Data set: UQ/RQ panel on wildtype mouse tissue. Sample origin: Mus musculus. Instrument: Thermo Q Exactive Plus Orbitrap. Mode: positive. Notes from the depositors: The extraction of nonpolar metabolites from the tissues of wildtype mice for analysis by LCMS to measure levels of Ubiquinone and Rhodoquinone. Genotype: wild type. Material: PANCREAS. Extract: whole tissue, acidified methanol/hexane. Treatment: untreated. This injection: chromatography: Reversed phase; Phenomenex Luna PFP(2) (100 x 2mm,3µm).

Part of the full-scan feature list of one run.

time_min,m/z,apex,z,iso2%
11.01,817.420,2.4e4,-,-
11.01,827.450,2.0e4,-,-
11.01,725.799,1.9e4,-,-
11.02,832.461,3.5e4,-,-
11.02,758.222,1.9e4,-,-
11.02,773.543,3.0e4,-,-
11.02,818.437,2.1e4,-,-
11.02,877.558,1.8e4,-,-
11.02,915.453,1.6e4,-,-
11.02,830.457,3.1e4,-,-
11.02,785.597,1.6e4,-,-
11.03,843.432,2.3e4,-,-
11.03,861.538,1.7e4,-,-
11.03,827.462,1.7e4,-,-
11.03,867.455,2.0e4,-,-
11.03,828.483,2.0e4,-,-
11.03,916.447,1.6e4,-,-
11.03,833.470,1.4e4,-,-
11.03,944.480,2.2e4,-,-
11.04,894.459,3.5e4,-,-
11.04,847.463,2.9e4,-,-
11.04,809.468,2.8e4,-,-
11.04,854.461,1.6e4,-,-
11.04,879.568,1.4e4,-,-
11.04,813.695,3.2e4,-,-
11.04,853.467,1.5e4,-,-
11.04,880.491,1.8e4,-,-
11.04,869.459,1.6e4,-,-
11.04,856.461,1.4e4,-,-
11.05,849.463,2.3e4,-,-
11.05,828.465,2.4e4,1,-
11.05,815.661,3.3e4,-,-
11.05,736.540,2.9e4,-,-
11.06,786.471,3.9e4,-,-
11.06,800.465,2.9e4,-,-
11.06,802.460,1.9e4,1,-
11.06,861.550,2.4e4,-,-
11.06,779.435,1.5e4,-,-
11.06,942.474,1.9e4,-,-
11.06,813.692,3.9e4,-,-
11.06,878.570,2.1e4,-,-
11.06,882.514,1.7e4,-,-
11.07,783.448,1.7e4,-,-
11.07,835.496,1.6e4,-,-
11.07,856.482,1.4e4,-,-
11.07,907.531,2.0e4,-,-
11.07,805.465,3.1e4,-,-
11.07,862.553,2.0e4,-,-
11.07,852.479,1.4e4,-,-
11.08,724.259,3.7e4,-,-
11.08,819.449,1.7e4,-,-
11.08,743.997,1.4e4,-,-
11.08,820.454,2.8e4,-,-
11.08,834.473,2.7e4,-,-
11.08,665.462,1.4e4,-,-
11.08,787.478,2.4e4,-,-
11.08,851.467,2.2e4,-,-
11.09,765.001,1.6e4,-,-
11.09,906.599,1.9e4,-,-
11.10,832.462,3.0e4,-,-
11.10,842.451,2.3e4,-,-
11.10,725.798,2.0e4,-,-
11.10,797.536,2.1e4,-,-
11.10,834.482,3.9e4,-,-
11.10,872.572,1.5e4,-,-
11.11,763.499,3.2e4,-,-
11.11,939.469,1.4e4,-,-
11.11,724.736,3.4e4,-,-
11.11,756.555,2.9e4,-,-
11.11,719.428,2.9e4,1,-
11.11,787.491,1.8e4,-,-
11.12,835.499,2.6e4,-,-
11.12,890.459,2.2e4,-,-
11.12,827.479,1.8e4,-,-
11.12,765.003,1.7e4,1,-
11.12,863.550,1.5e4,-,-
11.12,813.693,3.5e4,-,-
11.12,787.476,2.7e4,-,-
11.12,798.455,2.0e4,-,-
11.12,872.576,1.8e4,-,-
11.12,753.008,1.4e4,-,-
11.13,882.508,1.8e4,-,-
11.13,822.454,1.7e4,-,-
11.13,833.481,1.6e4,-,-
11.13,890.438,2.8e4,-,-
11.13,805.465,2.5e4,-,-
11.13,783.566,2.2e4,-,-
11.13,797.531,2.1e4,-,-
11.13,785.599,2.1e4,-,-
11.13,923.498,1.8e4,-,-
11.13,807.462,1.7e4,-,-
11.13,883.523,1.7e4,-,-
11.13,867.465,1.6e4,-,-
11.13,757.549,1.5e4,-,-
11.13,803.463,1.5e4,-,-
11.13,809.479,3.1e4,-,-
11.13,742.261,2.0e4,-,-
11.13,880.500,1.8e4,-,-
11.13,864.441,1.6e4,-,-
11.14,832.462,2.8e4,-,-
11.14,874.480,4.2e4,1,-
11.14,839.555,3.7e4,-,-
11.14,815.658,3.6e4,-,-
11.14,820.440,2.4e4,-,-
11.14,847.457,1.6e4,-,-
11.14,813.682,3.8e4,-,-
11.15,736.553,3.0e4,-,-
11.15,806.458,1.7e4,-,-
11.15,831.475,1.4e4,-,-
11.15,724.797,3.8e4,-,-
11.15,851.470,2.6e4,1,-
11.15,861.538,2.5e4,1,-
11.15,910.548,1.7e4,-,-
11.15,862.540,2.1e4,-,-
11.15,856.469,1.5e4,-,-
11.15,779.543,2.9e4,-,-
11.15,805.481,1.8e4,-,-
11.15,720.434,1.5e4,-,-
11.16,830.478,2.1e4,-,-
11.16,878.563,2.1e4,-,-
11.16,665.466,1.5e4,-,-
11.16,719.421,2.5e4,-,-
11.16,802.461,2.2e4,-,-
11.16,911.558,1.5e4,-,-
11.17,736.543,2.7e4,-,-
11.17,882.513,1.4e4,-,-
11.18,724.259,3.4e4,-,-
11.18,878.587,2.8e4,-,-
11.18,780.468,2.7e4,-,-
11.18,861.533,2.0e4,-,-
11.18,787.493,1.8e4,-,-
11.18,907.534,1.6e4,-,-
11.18,856.457,1.5e4,-,-
11.18,827.484,1.9e4,-,-
11.19,736.560,3.2e4,-,-
11.19,814.520,1.9e4,-,-
11.19,815.674,3.3e4,-,-
11.19,822.455,1.8e4,-,-
11.19,877.578,1.9e4,-,-
11.19,926.520,1.4e4,-,-
11.20,607.508,2.4e4,-,-
11.20,843.456,2.2e4,-,-
11.20,742.261,1.8e4,-,-
11.20,845.469,1.7e4,-,-
11.20,832.464,2.4e4,-,-
11.20,861.546,2.4e4,-,-
11.20,719.430,2.1e4,-,-
11.20,880.488,1.7e4,-,-
11.21,903.576,2.8e4,-,-
11.21,892.467,1.8e4,-,-
11.21,856.458,1.5e4,-,-
11.22,848.453,2.4e4,-,-
11.22,830.478,1.9e4,-,-
11.22,861.534,2.0e4,-,-
11.22,844.467,2.2e4,-,-
11.22,785.596,2.1e4,-,-
11.22,843.465,1.6e4,-,-
11.23,866.452,2.6e4,-,-
11.23,805.456,2.3e4,-,-
11.23,941.479,2.2e4,1,-
11.23,720.582,2.2e4,-,-
11.23,846.453,2.0e4,-,-
11.23,878.580,2.5e4,-,-
11.23,806.457,2.0e4,-,-
11.23,725.798,1.6e4,-,-
11.24,861.544,2.4e4,-,-
11.24,736.566,3.2e4,-,-
11.24,828.493,2.5e4,-,-
11.24,796.538,3.7e4,-,-
11.24,781.465,1.8e4,-,-
11.25,830.464,1.8e4,-,-
11.25,877.562,1.8e4,-,-
11.26,876.568,4.0e4,-,-
11.26,721.589,1.5e4,-,-
11.26,780.445,2.5e4,-,-
11.26,848.461,2.3e4,-,-
11.26,862.541,2.6e4,-,-
11.26,820.460,1.7e4,-,-
11.27,911.564,1.5e4,-,-
11.27,835.502,1.9e4,-,-
11.27,883.526,1.7e4,-,-
11.27,864.443,1.4e4,-,-
11.27,843.466,1.7e4,-,-
11.28,906.599,2.1e4,-,-
11.28,928.593,1.4e4,-,-
11.28,862.548,2.4e4,-,-
11.28,750.318,1.9e4,-,-
11.28,939.471,1.7e4,-,-
11.28,815.664,3.5e4,-,-
11.28,731.594,2.1e4,-,-
11.28,779.436,1.6e4,-,-
11.29,779.564,3.0e4,-,-
11.29,830.463,1.7e4,-,-
11.29,766.250,1.4e4,-,-
11.29,805.486,1.6e4,-,-
11.29,856.474,1.6e4,-,-
11.30,832.461,2.6e4,-,-
11.30,806.458,1.5e4,-,-
11.30,878.570,2.5e4,-,-
11.30,848.456,2.4e4,-,-
